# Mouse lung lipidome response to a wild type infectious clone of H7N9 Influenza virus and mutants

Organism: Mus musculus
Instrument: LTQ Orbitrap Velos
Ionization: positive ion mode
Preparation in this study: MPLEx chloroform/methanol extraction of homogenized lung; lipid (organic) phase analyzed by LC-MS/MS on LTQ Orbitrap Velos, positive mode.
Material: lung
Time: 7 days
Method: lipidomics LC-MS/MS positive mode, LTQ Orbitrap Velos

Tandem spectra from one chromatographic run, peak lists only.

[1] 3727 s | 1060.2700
strong (>30%): 342.988 355.033 356.016 357.095 371.110 372.112 373.069 431.057 445.129 446.050 447.040 448.167 578.513 1041.913

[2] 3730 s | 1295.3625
strong (>30%): 1261.285
medium (5-30%): 267.008 328.177 355.182 356.071 371.236 429.182 430.150 503.148 504.184 578.223 1084.026 1245.275 1259.864

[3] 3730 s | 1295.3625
strong (>30%): 1260.335
medium (5-30%): 281.166 355.232 356.097 429.221 446.108 503.253 1092.085 1240.343 1259.485 1277.138
weak (<5%): 295.992 621.434 1235.994

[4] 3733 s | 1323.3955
strong (>30%): 281.109 341.163 355.122 430.306 431.102 446.190 503.204 505.271 1261.416
medium (5-30%): 327.106 371.157 445.302 504.212 1260.592

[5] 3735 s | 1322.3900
strong (>30%): 355.065 429.111 503.133 1259.364
medium (5-30%): 266.917 281.075 324.973 341.058 371.163 445.246 577.089 1019.489 1243.341 1258.125

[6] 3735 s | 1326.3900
strong (>30%): 283.200 340.976 341.972 343.070 344.067 355.108 357.347 429.198 433.206 448.517 503.545 505.324 653.707 1263.275

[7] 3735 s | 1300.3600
strong (>30%): 1300.378
weak (<5%): 1265.296

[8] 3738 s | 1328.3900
strong (>30%): 1264.834 1265.474
medium (5-30%): 282.994 341.035 357.143 373.115 429.047 431.086 432.244 504.176 505.001 838.652 1039.768 1041.456

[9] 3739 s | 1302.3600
strong (>30%): 1301.374 1302.359

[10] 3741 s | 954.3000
strong (>30%): 237.079
medium (5-30%): 238.080 239.076
weak (<5%): 311.100 313.098 378.768 489.032 545.995 612.820 673.715 678.321 802.129 815.121 848.412

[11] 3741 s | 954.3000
strong (>30%): 905.284
medium (5-30%): 237.072 904.461
weak (<5%): 238.041 239.021 683.343

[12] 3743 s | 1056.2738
strong (>30%): 281.086 341.117 355.123 356.156 371.184 372.094 429.232 445.148 446.151
medium (5-30%): 266.991 268.099 342.081 430.129 519.324

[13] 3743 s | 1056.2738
strong (>30%): 266.941 280.977 340.990 355.059 371.055 429.030 445.111
medium (5-30%): 248.979 250.988 325.092 415.023 503.209 519.067 593.099

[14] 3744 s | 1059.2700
strong (>30%): 281.095 341.071 355.102 356.081 357.107 371.096 372.102 373.141 429.100 431.149 445.059 446.203 447.187 448.170

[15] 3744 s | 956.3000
strong (>30%): 907.199
medium (5-30%): 237.034
weak (<5%): 237.998 239.025 683.261 685.217 899.528 900.601 905.332

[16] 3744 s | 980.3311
strong (>30%): 903.337
medium (5-30%): 237.076 281.125 341.074 355.212 415.013 429.144 503.165 836.884 921.840 935.144 944.856 961.895 962.985

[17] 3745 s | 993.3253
strong (>30%): 480.458 578.873 686.766 786.165 797.632 813.092 847.688 872.792 916.557 917.564 933.654 951.604 975.047 975.782

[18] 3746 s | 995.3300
strong (>30%): 389.358 733.548 935.036 977.000 977.792
medium (5-30%): 344.122 535.599 578.581 612.566 834.835

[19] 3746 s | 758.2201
strong (>30%): 149.045 184.073 221.084 225.043 281.052 299.062 341.018 355.070 359.029 415.037
medium (5-30%): 239.095 285.010 344.977 429.089

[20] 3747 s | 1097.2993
strong (>30%): 877.321 1013.246 1052.020 1055.152 1079.978 1081.043
medium (5-30%): 653.383 698.130 858.159 871.768 932.322 1014.815 1036.007 1081.913

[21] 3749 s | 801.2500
strong (>30%): 184.019 659.682 660.667
medium (5-30%): 185.073 638.703 741.539 757.606 758.646 782.895
weak (<5%): 639.707 676.658 677.654 742.735 783.866

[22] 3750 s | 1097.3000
strong (>30%): 836.137 1038.893 1079.017 1080.092
medium (5-30%): 470.329 652.514 691.364 787.630 899.081 966.912 967.687 1037.840 1061.965 1072.133

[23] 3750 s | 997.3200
strong (>30%): 813.809 814.728 835.753
medium (5-30%): 355.174 395.165 433.341 445.152 446.485 809.569 919.134 920.099 948.297 979.061 980.409

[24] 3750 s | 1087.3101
strong (>30%): 355.132 356.144 357.098 371.093 429.383 445.138 447.209 504.070 1038.217 1068.999 1069.897
medium (5-30%): 267.039 828.790 923.895

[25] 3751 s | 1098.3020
strong (>30%): 281.103 341.093 446.296 563.225 711.107 829.766 835.674 836.726 907.131 911.247 943.081 1037.306 1047.934 1070.737

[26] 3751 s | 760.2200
strong (>30%): 149.045 184.073 221.084 225.043 281.051 283.048 299.062 300.062 301.059 341.018 355.070 359.029 361.026 417.035

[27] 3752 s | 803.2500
strong (>30%): 184.056 759.624
medium (5-30%): 185.081 371.130 661.750 662.754 678.714 679.565 744.662 760.590 784.853 785.783
weak (<5%): 372.150 743.650

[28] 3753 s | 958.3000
strong (>30%): 845.399 901.462 902.467
medium (5-30%): 789.331 825.433 826.430 844.393 846.402 900.456
weak (<5%): 122.971 264.266 733.285 769.373 824.430

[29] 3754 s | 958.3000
strong (>30%): 909.224
medium (5-30%): 239.122 901.566 902.541
weak (<5%): 237.072 238.021 900.619 907.816

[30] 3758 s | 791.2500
strong (>30%): 184.040
medium (5-30%): 185.009 186.112 605.643 606.633 649.596 650.651 747.575 748.634 772.768
weak (<5%): 187.038 773.691

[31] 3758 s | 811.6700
strong (>30%): 751.707 752.635
medium (5-30%): 184.035 627.665 670.711 750.901
weak (<5%): 628.656 753.360 793.766

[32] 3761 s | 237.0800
strong (>30%): 116.968 195.036
medium (5-30%): 134.979 237.082

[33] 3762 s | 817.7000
strong (>30%): 184.024
medium (5-30%): 185.009 186.067 758.702 798.778 799.778
weak (<5%): 676.668 757.726 774.630

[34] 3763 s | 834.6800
strong (>30%): 776.681
medium (5-30%): 446.361 649.676 652.685 774.679 775.686
weak (<5%): 747.581

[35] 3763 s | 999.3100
strong (>30%): 355.068 356.194 357.102 372.024 373.226 430.093 445.171 447.120 448.164 836.924 837.761 939.994 981.064 981.990

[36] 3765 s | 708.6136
strong (>30%): 184.073 495.266 551.328 607.390
medium (5-30%): 185.077 663.453
weak (<5%): 186.077 439.206 645.534 708.612

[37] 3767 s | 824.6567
strong (>30%): 184.019 683.636
medium (5-30%): 764.661 765.612
weak (<5%): 641.604 806.724

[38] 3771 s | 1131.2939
strong (>30%): 266.927 341.042 355.111 356.041 357.038 371.125 372.073 373.031 429.113 431.100 445.172 446.128 447.180
medium (5-30%): 280.968

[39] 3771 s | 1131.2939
strong (>30%): 267.054 281.070 340.989 355.066 356.094 371.073 372.137 429.184 430.153 445.082 446.158
medium (5-30%): 325.014 341.992 520.189

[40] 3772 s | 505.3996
strong (>30%): 280.987 281.990 282.975 417.067 460.328 487.439
medium (5-30%): 343.016 445.350 446.496 447.310 463.337 469.491 488.730 496.792

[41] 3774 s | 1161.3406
strong (>30%): 355.123 429.088 1113.280 1127.402
medium (5-30%): 281.058 341.118 356.111 357.116 430.194 431.150 503.171 505.236 1097.131 1111.894

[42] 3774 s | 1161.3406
strong (>30%): 355.080 429.070 1112.271 1126.292
medium (5-30%): 281.047 325.045 341.057 342.012 356.136 430.113 503.113 504.125 1096.344 1111.230

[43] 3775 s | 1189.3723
strong (>30%): 281.056 341.105 355.115 356.163 357.023 429.095 430.147 431.061 505.227 1113.264 1127.368
medium (5-30%): 371.143 503.050 1112.283

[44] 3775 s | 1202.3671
strong (>30%): 577.101 599.329 703.671 712.659 726.958 847.050 1088.091 1103.056 1116.258 1138.348 1143.908 1166.954 1184.140 1185.348

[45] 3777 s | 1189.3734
strong (>30%): 341.100 355.167 356.146 429.194 430.187 1112.443 1126.448
medium (5-30%): 267.009 281.105 342.161 503.157 504.199 1111.681 1125.670

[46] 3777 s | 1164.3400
strong (>30%): 431.155 1114.428 1115.289 1129.400
medium (5-30%): 281.102 355.090 356.143 357.146 429.210 430.187 432.197 505.172 506.287 1128.429

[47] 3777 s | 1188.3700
strong (>30%): 355.007 429.053 503.187
medium (5-30%): 267.015 280.972 341.044 371.116 445.041 519.079 577.061 1111.264 1125.303
weak (<5%): 325.001 429.681

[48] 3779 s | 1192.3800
strong (>30%): 281.041 342.961 355.065 356.141 357.076 429.195 430.194 431.120 432.043 503.265 505.147 1115.423 1129.395
medium (5-30%): 358.077

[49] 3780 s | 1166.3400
strong (>30%): 99.121 118.838 144.183 264.264 274.295 340.241 426.461 636.574 725.578 773.207 881.451 926.034 1084.737

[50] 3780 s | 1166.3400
strong (>30%): 1166.343
medium (5-30%): 1117.106 1131.319
weak (<5%): 343.111 355.066 356.048 357.108 358.097 429.134 430.148 431.119 432.116 433.087 506.150

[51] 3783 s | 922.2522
strong (>30%): 237.015
medium (5-30%): 206.974 311.089 340.996 355.037 371.077 385.149 429.062 445.074 459.109 533.165 607.207
weak (<5%): 281.013 519.103

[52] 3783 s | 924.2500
strong (>30%): 237.079
medium (5-30%): 238.079 239.076
weak (<5%): 292.196 295.216 316.319 500.946 851.115 907.758

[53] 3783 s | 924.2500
strong (>30%): 237.015 238.116
medium (5-30%): 239.054 311.113 355.079 356.102 357.081 371.088 372.059 373.121 387.193 429.083 431.136 609.253

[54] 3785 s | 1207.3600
strong (>30%): 267.078 612.699 801.155 866.923 1016.902 1097.065 1146.216 1161.648 1185.460 1189.153 1189.772 1198.711
medium (5-30%): 816.611 1132.961

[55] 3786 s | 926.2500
strong (>30%): 237.051 238.045 239.137
medium (5-30%): 209.191 240.027 311.150 312.136 313.189 357.151 371.189 373.157 431.187 461.126 866.759

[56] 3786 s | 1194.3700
strong (>30%): 356.031 357.148 358.091 429.182 431.156 432.294 1117.407
medium (5-30%): 283.066 343.033 354.779 433.108 505.148 1115.697 1131.501

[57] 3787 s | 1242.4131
strong (>30%): 588.417 721.854 789.838 834.790 882.240 940.658 957.906 1152.005 1165.079 1182.268 1212.349 1218.951 1224.223 1225.174

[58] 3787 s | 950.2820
strong (>30%): 371.342 428.956 630.828 792.384 801.859 802.740 868.841 873.141 886.863 891.660 931.829 932.693 934.170 941.623

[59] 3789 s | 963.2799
strong (>30%): 756.443 903.625 927.814 945.151 946.055 946.865
medium (5-30%): 601.603 617.576 729.864 796.118 809.958 819.222 879.528 901.941

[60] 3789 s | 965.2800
strong (>30%): 551.560 871.898 905.723 929.862 946.972 947.961
medium (5-30%): 706.609 726.294 753.215 769.645 904.554 906.688 921.829 922.480

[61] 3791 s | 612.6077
strong (>30%): 264.240
medium (5-30%): 264.877 357.093
weak (<5%): 355.082 356.080 366.374

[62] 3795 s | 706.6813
strong (>30%): 183.986 580.386 601.556 689.624
medium (5-30%): 383.315 407.275 409.317 433.303 565.584 579.362 671.596 688.583
weak (<5%): 411.438 573.587

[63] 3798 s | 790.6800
strong (>30%): 183.983
medium (5-30%): 184.969 605.592 772.715
weak (<5%): 186.016 649.524 747.540 771.694

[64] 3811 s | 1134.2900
strong (>30%): 341.012 341.937 343.013 355.148 356.057 357.048 371.145 372.049 373.040 429.041 431.056 445.183 446.171 447.123

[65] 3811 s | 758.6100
strong (>30%): 364.276 392.323 420.323
medium (5-30%): 184.031 281.018 339.293 367.335 390.288 395.380 429.081 503.104 617.632 699.499 740.615

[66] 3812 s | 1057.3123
strong (>30%): 267.053 341.084 343.018 355.139 356.178 357.113 371.075 373.160 431.177 445.134 446.133 447.148 1040.146
medium (5-30%): 1040.751

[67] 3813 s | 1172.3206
strong (>30%): 740.647 824.888 1112.048 1113.995 1115.379 1155.139 1156.346
medium (5-30%): 414.972 990.895 1002.045 1032.920 1073.918 1092.195 1112.961

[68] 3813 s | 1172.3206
strong (>30%): 341.120 690.428 915.712 982.943 1056.794 1154.338 1155.145
medium (5-30%): 552.426 561.236 809.540 906.764 919.775 1078.974 1136.920

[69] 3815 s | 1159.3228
strong (>30%): 266.936 341.104 355.134 356.025 371.151 429.198 430.173 445.172 446.074 1140.971 1142.017
medium (5-30%): 324.955 504.208 996.833

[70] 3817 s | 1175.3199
strong (>30%): 429.178 503.211 836.840 918.521 974.958 1098.535 1157.263
medium (5-30%): 471.652 697.346 746.175 806.677 888.130 1022.253 1115.506

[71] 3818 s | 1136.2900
strong (>30%): 96.102 159.031 307.976 363.878 505.973 540.364 849.434 854.494

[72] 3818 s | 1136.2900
strong (>30%): 1136.288
weak (<5%): 355.118 356.035 357.099 358.109 371.177 372.074 373.152 374.151 375.100 431.175 432.093 447.135 448.099

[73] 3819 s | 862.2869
strong (>30%): 237.032 238.016 803.630 804.689
medium (5-30%): 207.023 208.022 311.084 312.073 355.122 371.107 372.056 608.242 678.579 845.794

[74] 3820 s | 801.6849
strong (>30%): 183.969
medium (5-30%): 660.626 783.723 801.681
weak (<5%): 184.815 545.438 759.579 782.987

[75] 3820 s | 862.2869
strong (>30%): 237.079
medium (5-30%): 146.982 184.073 207.998 311.098 678.617 679.631
weak (<5%): 120.966 223.064 655.563 677.545 679.544 802.612

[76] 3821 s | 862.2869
strong (>30%): 237.037 802.653 803.635
medium (5-30%): 206.998 311.046 355.064 371.046 385.172 445.099 459.113 655.676 677.605 679.703 775.584

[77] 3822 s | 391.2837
strong (>30%): 113.090 148.962 279.102
medium (5-30%): 71.068 166.954 261.078 373.398
weak (<5%): 294.337

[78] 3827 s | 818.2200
strong (>30%): 184.010 355.055
medium (5-30%): 185.008 186.054 266.967 281.004 340.995 429.075 503.081 799.811
weak (<5%): 415.012 577.068 759.577 775.638

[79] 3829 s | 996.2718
strong (>30%): 236.971
medium (5-30%): 311.011 340.983 354.965 371.041 385.066 429.011 445.020 459.071 977.971
weak (<5%): 281.009 503.164 607.162 681.178

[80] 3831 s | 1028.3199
strong (>30%): 237.079
medium (5-30%): 238.080 239.076 311.098
weak (<5%): 163.060 223.063

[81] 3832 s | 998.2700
strong (>30%): 237.079
medium (5-30%): 223.064 238.080 239.076
weak (<5%): 163.060 278.881 311.099 429.404 466.506 561.730 708.007 750.568 805.003 910.461

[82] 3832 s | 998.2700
strong (>30%): 236.981 238.045
medium (5-30%): 239.018 311.027 312.164 341.029 355.042 357.085 371.012 430.136 459.229 609.215 835.796 836.848

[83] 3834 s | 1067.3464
strong (>30%): 758.516 897.857 1008.037 1011.698 1049.074 1049.992
medium (5-30%): 251.128 613.693 635.576 722.311 759.708 912.874 993.320 1023.236

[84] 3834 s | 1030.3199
strong (>30%): 237.079 238.080 239.076
medium (5-30%): 240.077 311.097
weak (<5%): 163.061 223.063 312.100 313.095 463.241 570.833 819.322 858.169 940.089

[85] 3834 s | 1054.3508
strong (>30%): 976.653 977.372
medium (5-30%): 237.142 281.136 355.106 371.166 402.324 503.167 607.138 753.967 881.622 921.305 995.071 1036.129

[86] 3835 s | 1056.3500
strong (>30%): 979.288
medium (5-30%): 236.980 281.053 354.979 444.947 447.174 503.906 835.865 906.934 930.027 978.252 997.351 1038.140 1039.539

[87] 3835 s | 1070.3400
strong (>30%): 280.978 341.135 355.140 371.103 429.177 445.258 503.102 1052.135
medium (5-30%): 267.045 802.391 992.761 1019.657 1034.876 1053.130

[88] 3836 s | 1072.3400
strong (>30%): 340.968 341.994 355.128 356.160 357.087 371.137 372.158 373.070 429.194 445.171 447.137 1053.872 1054.972
medium (5-30%): 431.123

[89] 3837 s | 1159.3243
strong (>30%): 355.163 356.166 372.173 429.147 445.150 1112.347
medium (5-30%): 341.016 357.167 371.086 373.133 448.550 810.868 903.809 1144.183

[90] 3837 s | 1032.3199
strong (>30%): 237.079 238.080 239.076
medium (5-30%): 142.036 163.060 223.064 240.077 241.074 491.576
weak (<5%): 117.115 208.025 430.882 677.391 905.664

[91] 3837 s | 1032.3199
strong (>30%): 983.282 1032.315
medium (5-30%): 982.527
weak (<5%): 236.983 237.989 238.996 981.219
